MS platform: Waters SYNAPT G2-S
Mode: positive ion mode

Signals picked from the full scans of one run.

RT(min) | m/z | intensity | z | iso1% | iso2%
0.38 | 193.930 | 1.3e3 | - | - | -
0.38 | 168.080 | 1.3e3 | - | - | -
0.38 | 305.129 | 1.3e3 | - | - | -
0.38 | 141.921 | 1.2e3 | - | - | -
0.38 | 461.079 | 1.2e3 | - | - | -
0.38 | 166.082 | 1.2e3 | - | - | -
0.38 | 415.127 | 1.1e3 | - | - | -
0.38 | 834.220 | 1.1e3 | - | - | -
0.40 | 389.150 | 1.1e7 | 1 | 27 | 3
0.40 | 411.131 | 3.8e6 | 1 | 23 | 3
0.40 | 347.139 | 1.3e6 | 1 | 20 | 2
0.40 | 256.084 | 9.3e4 | 1 | 15 | 2
0.40 | 329.128 | 8.4e4 | 1 | 23 | -
0.40 | 255.076 | 7.2e4 | - | - | -
0.40 | 315.193 | 6.7e4 | 1 | 18 | 3
0.40 | 241.097 | 6.4e4 | 1 | 15 | -
0.40 | 345.123 | 5.6e4 | 1 | 25 | -
0.40 | 298.095 | 4.3e4 | 1 | 23 | 3
0.40 | 867.188 | 3.9e4 | 1 | 52 | 48
0.40 | 301.133 | 3.8e4 | 1 | 21 | -
0.40 | 303.149 | 3.7e4 | 1 | 21 | 3
0.40 | 877.216 | 2.4e4 | 1 | 51 | 81
0.40 | 387.134 | 2.3e4 | - | - | -
0.40 | 479.045 | 2.3e4 | 1 | 29 | 44
0.40 | 371.032 | 2.2e4 | 1 | 19 | -
0.40 | 459.153 | 2.1e4 | 1 | 26 | 7
0.40 | 416.109 | 2.0e4 | 2 | 52 | -
0.40 | 227.081 | 1.8e4 | - | - | -
0.40 | 239.081 | 1.8e4 | 1 | 26 | -
0.40 | 479.119 | 1.8e4 | 1 | 30 | -
0.40 | 390.183 | 1.7e4 | - | - | -
0.40 | 610.181 | 1.5e4 | 2 | 82 | -
0.40 | 228.088 | 1.4e4 | 1 | 14 | -
0.40 | 299.294 | 1.4e4 | 1 | 21 | -
0.40 | 317.128 | 1.4e4 | 1 | 26 | -
0.40 | 390.123 | 1.3e4 | - | - | -
0.40 | 240.102 | 1.3e4 | - | - | -
0.40 | 380.225 | 1.3e4 | 1 | 28 | -
0.40 | 389.775 | 1.1e4 | - | - | -
0.40 | 390.020 | 1.0e4 | 1 | 17 | -
0.40 | 269.093 | 1.0e4 | 1 | 25 | -
0.40 | 389.949 | 9.8e3 | - | - | -
0.40 | 403.129 | 9.7e3 | 1 | 26 | -
0.40 | 367.105 | 9.3e3 | 1 | 25 | -
0.40 | 429.142 | 8.8e3 | 1 | 27 | -
0.40 | 211.087 | 8.8e3 | - | - | -
0.40 | 389.463 | 8.3e3 | 1 | 20 | -
0.40 | 268.097 | 7.8e3 | - | - | -
0.40 | 881.216 | 7.8e3 | 1 | 47 | -
0.40 | 451.071 | 7.8e3 | 1 | 26 | 45
0.40 | 361.118 | 7.7e3 | 1 | 29 | -
0.40 | 359.139 | 7.6e3 | 1 | 34 | -
0.40 | 277.180 | 7.0e3 | 1 | 20 | -
0.40 | 150.055 | 7.0e3 | - | - | -
0.40 | 389.530 | 7.0e3 | 3 | 103 | -
0.40 | 389.989 | 6.9e3 | - | - | -
0.40 | 425.111 | 6.7e3 | 1 | 26 | -
0.40 | 427.129 | 6.5e3 | 1 | 32 | -
0.40 | 271.263 | 6.5e3 | 1 | 22 | -
0.40 | 479.197 | 6.2e3 | 1 | 41 | -
0.40 | 389.915 | 6.1e3 | 1 | 29 | -
0.40 | 178.050 | 6.0e3 | - | - | -
0.40 | 393.136 | 5.9e3 | 1 | 29 | -
0.40 | 473.102 | 5.9e3 | 1 | 35 | -
0.40 | 352.193 | 5.9e3 | 1 | 30 | -
0.40 | 390.041 | 5.9e3 | 1 | 23 | -
0.40 | 547.034 | 5.9e3 | - | - | -
0.40 | 839.214 | 5.8e3 | 1 | 50 | 48
0.40 | 339.198 | 5.6e3 | - | - | -
0.40 | 337.049 | 5.3e3 | - | - | -
0.40 | 389.554 | 5.2e3 | 3 | 99 | -
0.40 | 874.183 | 5.2e3 | 1 | 86 | 101
0.40 | 283.122 | 5.1e3 | - | - | -
0.40 | 496.109 | 4.9e3 | 1 | 34 | -
0.40 | 212.093 | 4.9e3 | - | - | -
0.40 | 213.066 | 4.8e3 | - | - | -
0.40 | 435.170 | 4.7e3 | 1 | 36 | -
0.40 | 91.054 | 4.7e3 | - | - | -
0.40 | 219.174 | 4.6e3 | 1 | 26 | -
0.40 | 408.123 | 4.6e3 | - | - | -
0.40 | 355.060 | 4.5e3 | - | - | -
0.40 | 343.107 | 4.5e3 | 1 | 25 | -
0.40 | 395.158 | 4.3e3 | 1 | 28 | -
0.40 | 421.251 | 4.3e3 | - | - | -
0.40 | 389.804 | 4.3e3 | - | - | -
0.40 | 525.202 | 4.3e3 | 1 | 43 | -
0.40 | 389.667 | 4.0e3 | - | - | -
0.40 | 212.071 | 3.8e3 | - | - | -
0.40 | 501.178 | 3.8e3 | 1 | 42 | -
0.40 | 319.144 | 3.7e3 | - | - | -
0.40 | 238.073 | 3.6e3 | - | - | -
0.40 | 390.846 | 3.4e3 | - | - | -
0.40 | 291.195 | 3.4e3 | - | - | -
0.40 | 177.088 | 3.2e3 | - | - | -
0.40 | 297.087 | 3.2e3 | - | - | -
0.40 | 393.220 | 2.9e3 | - | - | -
0.40 | 727.340 | 2.8e3 | - | - | -
0.40 | 415.212 | 2.8e3 | - | - | -
0.40 | 311.166 | 2.8e3 | - | - | -
0.40 | 224.106 | 2.7e3 | - | - | -
